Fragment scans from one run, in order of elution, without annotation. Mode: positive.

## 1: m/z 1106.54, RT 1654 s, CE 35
439.31	13
457.37	100
502.99	39
567.14	13
603.21	20
612.97	12
615.24	17
649.05	76
678.94	19
824.78	49

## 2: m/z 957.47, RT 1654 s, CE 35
497.59	22
619.42	44
637.59	27
781.67	27
794.77	25
808.66	28
825.31	26
895.51	24
913.39	100
939.29	81

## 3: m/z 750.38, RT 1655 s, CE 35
231.03	98
249.03	45
303.23	100
319.06	70
320.95	20
336.99	63
354.80	71
392.98	49
410.88	36
732.57	29

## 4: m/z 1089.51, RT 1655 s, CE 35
427.91	33
923.08	65
1001.66	39
1003.18	77
1025.21	65
1029.32	36
1040.90	100
1043.66	37
1057.47	53
1071.67	75

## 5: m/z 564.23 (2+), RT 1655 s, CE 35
410.30	8
458.27	6
467.22	14
476.17	45
498.34	100
542.29	5
546.25	14
555.29	17
625.10	9
643.11	6

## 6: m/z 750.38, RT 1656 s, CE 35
231.02	66
249.03	22
303.04	100
319.07	51
337.15	42
354.89	55
374.97	19
392.85	40
410.81	28
570.83	28

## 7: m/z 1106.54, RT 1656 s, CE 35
457.02	53
530.30	45
719.30	39
820.31	83
824.86	84
828.51	43
1009.33	43
1043.17	36
1073.29	71
1077.86	100

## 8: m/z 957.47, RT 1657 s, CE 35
537.48	23
575.10	24
609.54	22
619.70	47
767.61	19
833.03	34
885.52	24
895.65	27
913.67	70
939.49	100

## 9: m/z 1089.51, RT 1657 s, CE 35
747.36	61
925.45	26
927.66	100
943.28	25
969.50	24
1039.66	39
1045.18	38
1053.22	38
1057.76	32
1071.49	75

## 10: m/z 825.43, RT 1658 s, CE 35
407.47	17
410.24	17
539.05	19
579.29	13
663.48	19
684.66	13
781.56	100
791.77	13
793.36	14
807.28	55

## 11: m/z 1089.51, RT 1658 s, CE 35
391.36	31
437.23	27
455.10	51
457.27	50
503.10	29
613.21	100
630.85	26
648.88	61
925.36	25
942.34	33

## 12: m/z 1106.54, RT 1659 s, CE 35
457.19	53
503.04	62
678.66	58
824.71	51
939.50	48
957.43	100
994.65	62
995.38	44
1077.71	42
1078.71	44

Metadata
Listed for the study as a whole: Medicago truncatula, blank sample
Acquired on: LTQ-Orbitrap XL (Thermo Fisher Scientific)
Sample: cultivar: Jemalong A17; tissue: shoot; organism: Medicago truncatula; treatment: 15N-labeled
Title: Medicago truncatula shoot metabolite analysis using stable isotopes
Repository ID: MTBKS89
